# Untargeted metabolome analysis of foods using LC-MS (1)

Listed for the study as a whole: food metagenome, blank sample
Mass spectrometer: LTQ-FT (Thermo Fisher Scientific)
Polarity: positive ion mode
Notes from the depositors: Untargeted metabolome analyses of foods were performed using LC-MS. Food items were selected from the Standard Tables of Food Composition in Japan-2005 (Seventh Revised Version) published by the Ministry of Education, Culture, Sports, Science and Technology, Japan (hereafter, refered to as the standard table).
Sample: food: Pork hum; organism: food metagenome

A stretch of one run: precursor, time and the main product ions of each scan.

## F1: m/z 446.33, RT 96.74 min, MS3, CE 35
- Strong (>30%): 292.42

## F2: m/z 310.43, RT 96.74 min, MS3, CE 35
- Strong (>30%): 292.31, 109.11
- Medium (5-30%): 122.98, 266.45, 210.04, 290.24, 114.08
- Weak (<5%): 97.71

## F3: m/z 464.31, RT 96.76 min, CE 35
- Strong (>30%): 446.34
- Medium (5-30%): 310.34
- Weak (<5%): 292.39

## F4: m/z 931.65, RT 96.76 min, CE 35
- Strong (>30%): 466.24
- Medium (5-30%): 667.76, 851.32, 741.11, 869.90, 843.55, 913.07, 553.50, 491.78, 395.56

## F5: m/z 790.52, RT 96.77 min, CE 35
- Strong (>30%): 773.46, 655.34, 755.61, 754.88
- Medium (5-30%): 672.37, 632.34, 654.55, 615.42, 729.50, 772.48

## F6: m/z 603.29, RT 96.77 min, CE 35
- Strong (>30%): 361.39, 287.37, 269.21, 584.90, 585.67
- Medium (5-30%): 189.27, 325.30, 261.15, 442.13, 415.07

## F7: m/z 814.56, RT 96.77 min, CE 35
- Strong (>30%): 796.61
- Medium (5-30%): 795.83, 673.54, 672.89, 770.47, 777.92, 776.52
- Weak (<5%): 681.53, 729.39, 779.60

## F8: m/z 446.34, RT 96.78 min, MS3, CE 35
- Strong (>30%): 292.41

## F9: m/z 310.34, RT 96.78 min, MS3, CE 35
- Strong (>30%): 166.44, 292.47, 224.33
- Medium (5-30%): 109.10, 99.90

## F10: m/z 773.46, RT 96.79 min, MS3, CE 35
- Strong (>30%): 632.39, 614.26, 755.53
- Medium (5-30%): 675.39, 736.46, 656.02
- Weak (<5%): 287.52, 631.35

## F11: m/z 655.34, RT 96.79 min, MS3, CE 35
- Strong (>30%): 374.23, 392.49, 556.67, 222.11, 375.24, 636.68, 336.38
- Medium (5-30%): 318.24, 301.15, 393.48

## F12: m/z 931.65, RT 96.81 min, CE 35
- Strong (>30%): 541.46, 781.28, 766.33
- Medium (5-30%): 573.85, 913.72, 912.54, 894.81

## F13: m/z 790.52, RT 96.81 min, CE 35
- Strong (>30%): 773.50, 755.45, 772.41, 655.45, 654.54, 632.52
- Medium (5-30%): 754.35, 672.24, 614.62, 673.28

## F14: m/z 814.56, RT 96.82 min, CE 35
- Strong (>30%): 796.48
- Medium (5-30%): 771.61, 797.63, 770.72
- Weak (<5%): 576.47, 557.27, 778.53, 800.02, 755.36, 782.78

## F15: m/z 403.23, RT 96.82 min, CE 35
- Strong (>30%): 329.06
- Medium (5-30%): 328.41, 273.04, 268.58
- Weak (<5%): 152.62, 330.06, 385.70

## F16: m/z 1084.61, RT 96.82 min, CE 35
- Strong (>30%): 499.16, 682.29, 714.32
- Medium (5-30%): 603.54, 964.62

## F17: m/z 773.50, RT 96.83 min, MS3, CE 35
- Strong (>30%): 632.49, 755.40
- Medium (5-30%): 674.56, 493.09, 278.42, 614.81, 471.68
- Weak (<5%): 479.09

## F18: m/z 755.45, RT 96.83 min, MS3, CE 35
- Strong (>30%): 614.55, 555.50, 401.29
- Medium (5-30%): 418.26, 492.36, 478.07, 491.61, 737.76, 613.78, 218.84

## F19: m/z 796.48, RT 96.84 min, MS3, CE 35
- Strong (>30%): 449.30, 479.41, 368.66, 654.73
- Medium (5-30%): 532.49, 405.63

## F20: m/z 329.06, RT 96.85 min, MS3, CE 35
- Strong (>30%): 273.03, 212.57, 269.05
- Medium (5-30%): 156.91

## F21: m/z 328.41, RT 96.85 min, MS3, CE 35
- Strong (>30%): 313.61

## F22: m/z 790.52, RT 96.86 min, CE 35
- Strong (>30%): 772.42, 754.44, 654.41, 672.29
- Medium (5-30%): 632.35, 631.35, 613.46, 531.51, 736.41, 491.49

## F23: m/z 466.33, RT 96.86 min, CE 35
- Strong (>30%): 449.26, 448.26
- Medium (5-30%): 424.28, 423.17
- Weak (<5%): 172.79

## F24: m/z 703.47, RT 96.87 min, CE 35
- Strong (>30%): 409.35, 685.43, 353.28, 603.57, 545.71
- Medium (5-30%): 351.37, 335.41, 617.79, 589.62, 317.45

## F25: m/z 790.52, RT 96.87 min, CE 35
- Strong (>30%): 773.53, 755.47, 772.58, 655.50, 632.65, 654.51
- Medium (5-30%): 614.59, 673.36, 754.42, 672.27

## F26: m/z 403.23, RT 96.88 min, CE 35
- Strong (>30%): 329.12
- Medium (5-30%): 328.52, 272.90, 361.05
- Weak (<5%): 216.70, 385.46, 268.86, 153.07

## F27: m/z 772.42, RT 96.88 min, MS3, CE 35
- Strong (>30%): 631.48, 754.17
- Medium (5-30%): 674.69, 754.89, 613.71, 603.64
- Weak (<5%): 654.67, 681.93

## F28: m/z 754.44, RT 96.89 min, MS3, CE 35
- Strong (>30%): 613.57
- Medium (5-30%): 736.56
- Weak (<5%): 491.32, 449.42, 474.53

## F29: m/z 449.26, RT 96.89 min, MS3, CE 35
- Strong (>30%): 293.23, 369.58
- Medium (5-30%): 155.05, 335.94
- Weak (<5%): 293.95

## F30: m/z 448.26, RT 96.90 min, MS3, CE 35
- Strong (>30%): 169.04, 166.42
